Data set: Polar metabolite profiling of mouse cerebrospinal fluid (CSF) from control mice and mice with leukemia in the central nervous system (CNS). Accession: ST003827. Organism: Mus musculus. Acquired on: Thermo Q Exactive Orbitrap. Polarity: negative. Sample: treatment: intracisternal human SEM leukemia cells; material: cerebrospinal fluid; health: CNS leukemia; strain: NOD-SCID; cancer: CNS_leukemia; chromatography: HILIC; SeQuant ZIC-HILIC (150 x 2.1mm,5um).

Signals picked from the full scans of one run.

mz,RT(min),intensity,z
143.035,7.24,1.5e6,-
537.091,7.24,1.5e6,-
479.085,7.24,1.5e6,-
188.057,7.24,1.4e6,-
449.075,7.24,1.3e6,-
418.068,7.24,1.3e6,-
91.029,7.24,1.3e6,-
271.057,7.24,1.3e6,-
463.091,7.24,1.3e6,-
91.249,7.24,1.3e6,-
258.062,7.24,1.3e6,-
344.030,7.24,1.2e6,-
274.057,7.24,1.2e6,-
183.030,7.24,1.2e6,-
232.046,7.24,1.2e6,-
357.048,7.24,1.1e6,-
237.062,7.24,1.1e6,-
349.059,7.24,1.1e6,-
320.080,7.24,1.1e6,-
368.982,7.24,1.1e6,-
167.005,7.24,1.1e6,-
132.030,7.24,1.1e6,-
226.018,7.24,1.1e6,-
387.059,7.24,1.0e6,-
73.030,7.24,1.0e6,-
276.042,7.24,1.0e6,-
436.092,7.24,1.0e6,1
395.064,7.24,1.0e6,-
419.084,7.24,9.9e5,1
452.041,7.24,9.8e5,-
111.020,7.24,9.7e5,-
461.061,7.24,9.7e5,-
292.068,7.24,9.6e5,-
200.057,7.24,9.6e5,-
451.090,7.24,9.4e5,-
108.004,7.24,9.1e5,-
273.042,7.24,9.1e5,-
385.090,7.24,9.1e5,-
504.987,7.24,9.0e5,-
286.057,7.24,8.8e5,-
274.025,7.24,8.8e5,-
172.062,7.24,8.7e5,-
343.034,7.24,8.2e5,-
246.062,7.24,7.9e5,-
184.025,7.24,7.5e5,-
331.048,7.24,7.3e5,-
275.058,7.24,7.0e5,-
392.053,7.24,6.8e5,-
305.070,7.24,6.7e5,-
123.015,7.24,6.4e5,-
417.069,7.24,6.4e5,-
579.103,7.24,6.2e5,-
373.059,7.24,6.2e5,-
388.058,7.24,6.1e5,-
274.038,7.24,6.1e5,-
330.084,7.24,5.9e5,-
256.047,7.24,5.8e5,-
373.023,7.24,5.7e5,-
183.078,7.24,5.6e5,-
260.078,7.24,5.5e5,-
288.073,7.24,5.5e5,-
435.095,7.24,5.5e5,-
345.084,7.24,5.3e5,-
493.101,7.24,5.2e5,-
371.063,7.24,5.1e5,-
475.090,7.24,5.1e5,-
341.052,7.24,5.1e5,-
416.052,7.24,5.0e5,-
436.078,7.24,4.7e5,-
441.070,7.24,4.6e5,-
551.107,7.24,4.5e5,-
318.051,7.26,2.8e6,-
300.073,7.26,2.8e6,1
593.961,7.26,2.5e6,1
419.051,7.26,2.1e6,-
249.062,7.26,2.1e6,-
277.057,7.26,2.0e6,-
272.972,7.26,1.8e6,-
401.041,7.26,1.1e6,-
264.073,7.26,1.1e6,-
319.034,7.26,5.4e5,-
113.024,7.27,4.6e6,-
173.026,7.27,4.3e6,-
169.014,7.27,3.8e6,-
277.038,7.27,3.2e6,-
174.041,7.27,2.9e6,-
419.065,7.27,2.7e6,1
142.015,7.27,2.5e6,-
199.025,7.27,2.4e6,-
301.038,7.27,2.0e6,-
140.035,7.27,2.0e6,-
276.053,7.27,2.0e6,-
202.041,7.27,1.7e6,-
125.991,7.27,1.7e6,-
230.011,7.27,1.7e6,-
139.999,7.27,1.4e6,-
83.014,7.27,1.4e6,-
157.026,7.27,1.4e6,-
255.062,7.27,1.3e6,-
113.036,7.27,9.8e5,-
231.032,7.27,9.4e5,-
271.046,7.27,9.1e5,-
430.067,7.27,8.7e5,-
355.976,7.27,8.4e5,-
198.041,7.27,8.4e5,-
227.020,7.27,7.3e5,-
389.041,7.27,7.0e5,-
364.954,7.27,6.9e5,-
274.481,7.27,6.5e5,-
181.062,7.27,5.7e5,-
139.040,7.27,5.7e5,-
102.020,7.27,5.5e5,-
399.072,7.27,5.4e5,-
457.066,7.27,5.3e5,-
284.041,7.27,5.1e5,-
276.073,7.27,5.1e5,-
446.062,7.27,5.0e5,-
246.043,7.27,5.0e5,-
346.079,7.27,4.9e5,-
316.068,7.27,4.9e5,-
303.084,7.27,4.7e5,-
386.073,7.27,4.7e5,-
536.109,7.27,4.7e5,-
332.062,7.27,4.6e5,-
378.105,7.27,4.6e5,-
393.085,7.27,4.6e5,-
359.063,7.29,3.0e6,1
361.078,7.29,1.7e6,-
255.015,7.29,7.9e5,-
362.055,7.29,3.3e6,-
377.054,7.29,3.0e6,1
149.046,7.29,2.7e6,-
304.068,7.29,2.5e6,-
405.049,7.29,2.5e6,-
72.993,7.29,2.2e6,-
527.008,7.29,2.1e6,-
332.031,7.29,2.0e6,-
175.025,7.29,2.0e6,-
337.068,7.29,1.9e6,-
433.066,7.29,1.7e6,-
229.036,7.29,1.6e6,-
309.083,7.29,1.3e6,-
287.008,7.29,1.3e6,-
381.970,7.29,1.3e6,-
225.041,7.29,9.5e5,-
74.991,7.29,8.7e5,-
273.062,7.29,7.9e5,-
241.021,7.29,7.8e5,-
223.046,7.29,7.1e5,-
376.058,7.29,6.8e5,-
401.055,7.29,6.8e5,-
477.070,7.29,6.3e5,-
404.053,7.29,6.2e5,-
156.030,7.29,5.9e5,-
268.047,7.29,5.2e5,-
557.986,7.29,5.0e5,-
296.476,7.29,4.8e5,-
274.000,7.31,5.5e6,-
387.038,7.31,1.9e6,-
244.015,7.31,1.9e6,-
504.067,7.31,8.2e5,-
462.058,7.31,7.4e5,-
556.983,7.31,7.0e5,-
317.033,7.31,5.6e5,-
353.037,7.32,5.8e6,1
323.026,7.32,5.8e6,1
330.016,7.32,5.6e6,-
71.014,7.32,5.1e6,-
505.065,7.32,3.6e6,1
245.030,7.32,3.4e6,-
463.055,7.32,2.8e6,1
433.044,7.32,1.9e6,-
298.003,7.32,1.7e6,-
289.038,7.32,1.5e6,-
417.049,7.32,1.5e6,-
317.052,7.32,1.2e6,-
131.035,7.32,1.1e6,-
334.022,7.32,7.3e5,-
173.057,7.32,7.1e5,-
259.027,7.32,6.6e5,-
244.046,7.32,6.3e5,-
313.020,7.32,6.0e5,-
195.030,7.32,5.8e5,-
445.044,7.32,5.0e5,-
332.044,7.32,4.9e5,-
355.052,7.32,4.5e5,-
375.038,7.34,6.1e5,-
171.041,7.35,2.9e6,-
152.996,7.35,2.4e6,-
327.960,7.35,2.3e6,-
277.020,7.35,1.8e6,-
125.024,7.35,1.4e6,-
205.036,7.35,1.1e6,-
142.051,7.35,8.9e5,-
275.004,7.35,8.3e5,-
151.026,7.35,7.8e5,-
150.002,7.35,7.6e5,-
184.062,7.35,7.5e5,-
363.058,7.35,7.2e5,-
289.020,7.35,6.7e5,-
241.035,7.35,6.6e5,-
299.041,7.35,6.4e5,-
359.030,7.35,5.2e5,-
118.051,7.35,5.0e5,-
333.019,7.37,3.1e6,-
535.075,7.37,2.2e6,1
279.036,7.37,2.1e6,-
231.015,7.37,1.7e6,-
392.065,7.37,1.5e6,1
124.040,7.37,1.4e6,-
75.007,7.37,1.1e6,-
425.058,7.37,9.5e5,1
275.996,7.37,7.3e5,-
112.988,7.37,6.8e5,-
104.035,7.37,6.7e5,-
122.025,7.37,6.2e5,-
373.023,7.37,5.5e5,-
98.025,7.37,5.4e5,-
407.084,7.37,5.4e5,-
475.054,7.37,5.2e5,-
253.036,7.37,4.8e5,-
272.041,7.37,4.7e5,-
477.053,7.37,4.7e5,-
360.026,7.39,4.8e6,-
289.029,7.39,1.6e6,-
360.039,7.39,1.0e6,-
534.079,7.39,7.5e5,-
369.047,7.39,5.5e5,-
455.068,7.39,4.5e5,-
390.037,7.40,5.8e6,-
120.070,7.40,2.5e6,-
114.056,7.40,1.5e6,-
315.017,7.40,1.4e6,-
345.047,7.40,1.2e6,1
201.052,7.40,9.9e5,-
503.049,7.40,8.8e5,-
126.905,7.40,8.8e5,-
403.033,7.40,8.5e5,-
406.044,7.40,8.3e5,-
387.822,7.40,5.9e5,-
376.034,7.40,5.4e5,-
185.046,7.40,5.0e5,-
499.094,7.40,4.9e5,-
315.036,7.40,4.9e5,-
240.052,7.40,4.5e5,-
85.030,7.43,2.4e6,-
286.920,7.43,1.4e6,-
245.078,7.43,1.1e6,-
130.999,7.43,7.7e5,-
288.918,7.43,6.7e5,-
196.025,7.43,5.7e5,-
148.033,7.43,4.9e5,-
294.994,7.44,5.5e5,-
586.994,7.45,3.6e6,1
350.976,7.45,3.3e6,1
416.948,7.45,2.3e6,-
362.994,7.45,2.0e6,1
276.988,7.45,2.0e6,-
426.938,7.45,1.9e6,-
229.987,7.45,1.8e6,-
260.993,7.45,8.4e5,-
122.991,7.45,8.0e5,-
321.985,7.45,7.4e5,-
243.015,7.45,5.6e5,-
303.975,7.45,5.2e5,-
277.995,7.45,5.1e5,-
261.026,7.45,4.7e5,-
561.971,7.45,4.6e5,-
213.041,7.48,3.0e6,-
431.064,7.48,2.0e6,1
343.068,7.48,1.1e6,-
148.994,7.48,6.6e5,-
605.118,7.48,5.4e5,-
461.075,7.50,3.5e6,1
291.036,7.50,2.5e6,1
492.068,7.50,1.1e6,-
460.078,7.50,8.5e5,-
493.065,7.51,4.8e6,1
181.992,7.51,4.0e6,-
88.988,7.51,3.7e6,-
219.051,7.51,2.7e6,-
135.056,7.51,2.4e6,-
319.068,7.51,2.2e6,-
380.987,7.51,2.0e6,-
239.020,7.51,1.8e6,-
141.019,7.51,1.8e6,-
138.002,7.51,1.7e6,-
433.080,7.51,1.2e6,-
453.089,7.51,1.1e6,-
458.903,7.51,9.8e5,1
375.058,7.51,9.3e5,-
287.058,7.51,8.7e5,-
178.992,7.51,8.7e5,-
298.057,7.51,8.6e5,-
343.031,7.51,7.4e5,-
423.079,7.51,6.5e5,-
454.009,7.51,5.7e5,-
181.062,7.51,5.5e5,-
351.074,7.51,5.5e5,-
248.078,7.51,5.2e5,-
237.125,7.51,4.6e5,-
122.976,7.51,4.5e5,-
573.092,7.51,4.5e5,-
453.106,7.52,6.7e5,-
151.061,7.53,4.0e6,-
265.057,7.53,4.0e6,1
485.079,7.53,1.9e6,1
144.030,7.53,1.6e6,-
180.067,7.53,1.3e6,-
373.079,7.53,8.4e5,-
531.116,7.53,6.3e5,-
172.033,7.53,6.3e5,-
108.000,7.53,5.2e5,-
535.112,7.53,5.1e5,-
563.108,7.55,4.0e6,-
190.094,7.56,4.7e6,-
249.042,7.56,9.3e5,-
243.051,7.58,1.2e6,-
587.112,7.58,3.0e6,-
374.079,7.58,2.1e6,-
317.975,7.58,1.4e6,-
564.111,7.58,1.3e6,-
562.111,7.58,1.3e6,-
153.019,7.58,9.1e5,-
166.054,7.58,8.1e5,-
595.097,7.58,8.1e5,-
265.074,7.58,8.0e5,-
164.035,7.58,4.5e5,-
105.014,7.61,2.3e6,-
203.037,7.61,2.0e6,-
163.061,7.61,1.9e6,-
396.971,7.61,1.7e6,-
185.057,7.61,1.6e6,-
155.035,7.61,1.5e6,-
188.025,7.61,1.3e6,-
170.046,7.61,1.0e6,-
105.014,7.61,9.5e5,-
261.073,7.61,7.9e5,-
193.008,7.61,7.1e5,-
287.022,7.61,5.3e5,-
296.059,7.61,5.1e5,-
173.046,7.61,5.0e5,-
82.030,7.61,5.0e5,-
218.067,7.61,4.9e5,-
183.041,7.61,4.7e5,-
214.036,7.66,2.5e6,-
105.048,7.66,2.5e6,-
423.024,7.66,1.2e6,1
219.018,7.66,1.0e6,-
588.115,7.66,8.2e5,-
254.006,7.68,7.4e5,-
341.019,7.69,5.5e6,1
406.068,7.69,4.6e6,-
219.023,7.69,2.5e6,-
104.990,7.69,2.4e6,-
187.073,7.69,1.5e6,-
234.992,7.69,1.5e6,-
211.046,7.69,1.2e6,-
219.118,7.69,7.0e5,-
105.039,7.69,4.5e5,-
105.013,7.72,9.8e5,-
118.015,7.72,9.6e5,-
105.010,7.72,8.2e5,-
101.005,7.72,7.3e5,-
316.068,7.74,6.8e5,-
254.001,7.74,6.4e5,-
107.999,7.74,6.3e5,-
215.068,7.74,5.1e5,-
578.932,7.74,4.9e5,-
306.036,7.77,1.7e6,-
105.031,7.77,9.4e5,-
137.036,7.77,9.2e5,-
105.006,7.77,7.7e5,-
148.033,7.77,7.3e5,-
207.030,7.77,5.1e5,-
296.063,7.80,9.2e5,-
330.980,7.80,8.4e5,-
578.056,7.80,6.3e5,1
188.057,7.80,5.5e5,-
151.996,7.80,5.4e5,-
186.041,7.82,1.1e6,-
221.031,7.82,6.7e5,-
193.055,7.82,6.6e5,-
306.064,7.84,3.2e6,-
221.036,7.85,5.8e6,-
233.030,7.85,5.5e6,1
105.048,7.85,2.1e6,-
131.016,7.85,1.4e6,-
297.009,7.85,1.3e6,-
294.083,7.85,1.1e6,-
425.058,7.85,8.0e5,-
345.064,7.85,6.4e5,-
407.100,7.85,4.6e5,-
152.989,7.88,5.7e6,-
105.023,7.88,4.7e6,-
138.986,7.88,4.4e6,-
304.036,7.88,3.9e6,-
229.987,7.88,3.6e6,-
520.964,7.88,2.5e6,-
362.994,7.88,2.5e6,-
